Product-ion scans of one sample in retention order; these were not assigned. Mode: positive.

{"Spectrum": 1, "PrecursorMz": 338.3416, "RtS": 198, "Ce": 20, "mz_values": [112.120,116.104,123.113,131.138,133.838,143.130,148.934,163.139,163.152,169.074], "intensity_values": [35,32,26,35,91,29,100,26,26,41]}

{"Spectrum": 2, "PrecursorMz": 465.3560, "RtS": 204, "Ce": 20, "mz_values": [109.108,121.066,135.108,149.061,150.066,153.048,153.057,181.081,182.083,182.091], "intensity_values": [21,27,7,100,7,14,35,74,7,7]}

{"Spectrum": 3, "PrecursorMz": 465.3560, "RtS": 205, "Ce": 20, "mz_values": [103.048,109.106,121.066,121.941,123.112,149.055,149.061,150.073,153.056,181.085], "intensity_values": [6,22,18,13,4,37,100,3,55,57]}

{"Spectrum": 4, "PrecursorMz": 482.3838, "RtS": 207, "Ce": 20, "mz_values": [121.065,122.075,135.076,149.059,150.067,153.053,153.060,181.085,268.257,465.376], "intensity_values": [24,18,9,100,16,11,12,45,8,15]}

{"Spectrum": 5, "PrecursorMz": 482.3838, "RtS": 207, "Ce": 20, "mz_values": [119.048,121.063,123.121,135.080,149.060,149.075,150.072,181.061,181.084,181.092], "intensity_values": [64,25,33,30,100,55,39,26,68,30]}

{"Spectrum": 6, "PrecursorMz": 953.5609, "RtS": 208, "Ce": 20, "mz_values": [335.251,556.198,557.183,557.207,558.199,629.199,629.225,630.226,631.229,953.567], "intensity_values": [22,51,13,13,14,22,100,61,26,42]}

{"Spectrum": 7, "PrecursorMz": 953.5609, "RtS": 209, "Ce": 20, "mz_values": [261.223,333.239,335.257,336.261,337.274,595.467,613.478,614.482,629.221,630.219], "intensity_values": [21,9,100,17,19,27,82,33,12,9]}

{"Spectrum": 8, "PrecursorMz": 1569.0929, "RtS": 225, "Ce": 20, "mz_values": [335.257,336.260,337.272,595.470,613.480,614.483,615.487,792.558,793.562,794.567], "intensity_values": [36,11,10,14,100,55,13,66,50,13]}

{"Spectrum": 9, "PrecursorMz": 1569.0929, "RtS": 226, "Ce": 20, "mz_values": [335.258,336.260,337.270,595.471,613.480,614.484,615.486,792.559,793.563,794.565], "intensity_values": [43,12,11,17,100,56,13,71,52,17]}

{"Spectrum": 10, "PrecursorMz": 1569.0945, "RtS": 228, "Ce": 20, "mz_values": [335.257,336.261,337.273,595.468,613.480,614.484,615.487,792.558,793.560,794.564], "intensity_values": [39,13,12,15,100,57,14,64,45,14]}

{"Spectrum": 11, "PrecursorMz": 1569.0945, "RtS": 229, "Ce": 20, "mz_values": [335.258,336.261,337.271,595.470,613.480,614.486,615.492,792.560,793.563,794.564], "intensity_values": [36,11,10,14,100,57,11,66,47,12]}

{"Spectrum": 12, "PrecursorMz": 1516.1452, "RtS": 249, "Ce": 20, "mz_values": [184.072,758.568,759.571,760.577,772.583,1514.112,1516.141], "intensity_values": [12,19,7,1,1,2,100]}

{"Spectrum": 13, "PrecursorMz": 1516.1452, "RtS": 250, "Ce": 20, "mz_values": [184.073,758.570,759.571,760.582,772.589,1514.131,1516.141], "intensity_values": [10,23,7,1,2,2,100]}

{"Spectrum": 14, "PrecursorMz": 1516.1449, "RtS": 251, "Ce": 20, "mz_values": [184.063,184.075,305.941,757.552,758.570,759.573,773.591,1514.097,1516.141], "intensity_values": [3,10,1,1,19,5,1,2,100]}

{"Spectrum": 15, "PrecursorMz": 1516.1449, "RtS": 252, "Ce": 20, "mz_values": [184.073,758.564,759.575,760.570,1514.154,1516.141], "intensity_values": [9,22,7,1,1,100]}

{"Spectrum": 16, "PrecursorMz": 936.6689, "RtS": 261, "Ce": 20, "mz_values": [313.265,314.278,339.288,340.295,577.491,577.508,577.532,578.534,579.503,595.545], "intensity_values": [73,35,100,19,28,55,40,38,58,28]}

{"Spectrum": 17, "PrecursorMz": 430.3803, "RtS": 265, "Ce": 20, "mz_values": [164.080,165.084,165.091,165.098,166.092,166.101,191.101,205.120,206.126,430.381], "intensity_values": [75,100,76,66,13,18,28,13,14,86]}

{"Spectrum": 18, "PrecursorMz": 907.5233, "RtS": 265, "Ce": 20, "mz_values": [569.203,570.205,571.205,597.196,598.201,628.222,629.225,630.227,631.227,907.525], "intensity_values": [100,49,22,38,16,16,73,40,18,24]}

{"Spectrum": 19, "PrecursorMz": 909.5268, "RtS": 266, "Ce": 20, "mz_values": [569.204,570.207,571.205,597.201,598.199,599.199,629.225,630.228,631.226,909.525], "intensity_values": [89,100,56,26,34,16,70,74,40,23]}

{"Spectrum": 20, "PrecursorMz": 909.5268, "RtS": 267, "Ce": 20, "mz_values": [569.204,570.205,571.205,597.198,598.201,599.202,629.223,630.228,631.227,909.527], "intensity_values": [83,100,59,29,34,16,69,77,46,26]}

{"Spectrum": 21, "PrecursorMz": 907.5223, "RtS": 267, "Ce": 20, "mz_values": [569.203,570.207,571.206,597.198,598.203,628.216,629.224,630.226,631.226,907.521], "intensity_values": [100,52,22,32,16,19,80,42,20,28]}

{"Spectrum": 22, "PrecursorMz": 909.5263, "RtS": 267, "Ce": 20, "mz_values": [569.204,570.207,571.205,597.197,598.203,599.201,629.222,630.228,631.226,909.529], "intensity_values": [93,100,50,27,30,17,71,81,46,25]}

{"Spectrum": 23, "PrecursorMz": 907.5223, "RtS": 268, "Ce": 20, "mz_values": [569.204,570.207,571.206,597.199,598.200,628.219,629.225,630.226,631.227,907.525], "intensity_values": [100,50,23,33,17,19,81,41,19,31]}

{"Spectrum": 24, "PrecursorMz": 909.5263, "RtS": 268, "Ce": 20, "mz_values": [569.205,570.206,571.205,597.196,598.201,599.198,629.225,630.226,631.224,909.527], "intensity_values": [85,100,56,27,34,17,75,84,46,25]}

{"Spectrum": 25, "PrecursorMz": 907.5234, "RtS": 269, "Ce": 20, "mz_values": [569.203,570.206,571.204,597.200,598.201,628.217,629.225,630.225,631.226,907.522], "intensity_values": [100,49,22,33,18,21,81,42,19,28]}

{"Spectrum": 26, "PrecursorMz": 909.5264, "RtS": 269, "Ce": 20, "mz_values": [569.204,570.207,571.206,597.202,598.200,599.199,629.224,630.227,631.229,909.523], "intensity_values": [88,100,57,26,29,20,71,83,48,25]}

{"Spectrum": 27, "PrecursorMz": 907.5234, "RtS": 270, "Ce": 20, "mz_values": [569.204,570.207,571.205,597.198,598.200,628.218,629.224,630.226,631.226,907.521], "intensity_values": [100,51,24,34,16,20,86,45,19,31]}

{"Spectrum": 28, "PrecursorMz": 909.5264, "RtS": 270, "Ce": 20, "mz_values": [569.203,570.206,571.205,597.198,598.197,599.200,629.224,630.225,631.225,909.533], "intensity_values": [92,100,58,31,32,18,74,80,52,26]}

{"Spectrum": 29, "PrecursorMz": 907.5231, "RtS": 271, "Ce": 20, "mz_values": [569.205,570.207,571.206,597.197,598.201,628.213,629.226,630.227,631.225,907.524], "intensity_values": [100,58,20,33,17,20,83,42,17,33]}

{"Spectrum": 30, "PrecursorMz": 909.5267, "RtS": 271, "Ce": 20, "mz_values": [569.203,570.205,571.205,597.196,598.186,598.212,629.223,630.228,631.226,909.522], "intensity_values": [89,100,66,28,19,18,79,92,41,36]}

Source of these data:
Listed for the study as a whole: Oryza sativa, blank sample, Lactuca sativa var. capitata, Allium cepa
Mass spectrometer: Waters Xevo G2 Q-Tof
Run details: organism: Helianthus annuus; tissue: leaf, stem; growth med: soil (promix and vermiculite); cultivar: Fresh orange
Project: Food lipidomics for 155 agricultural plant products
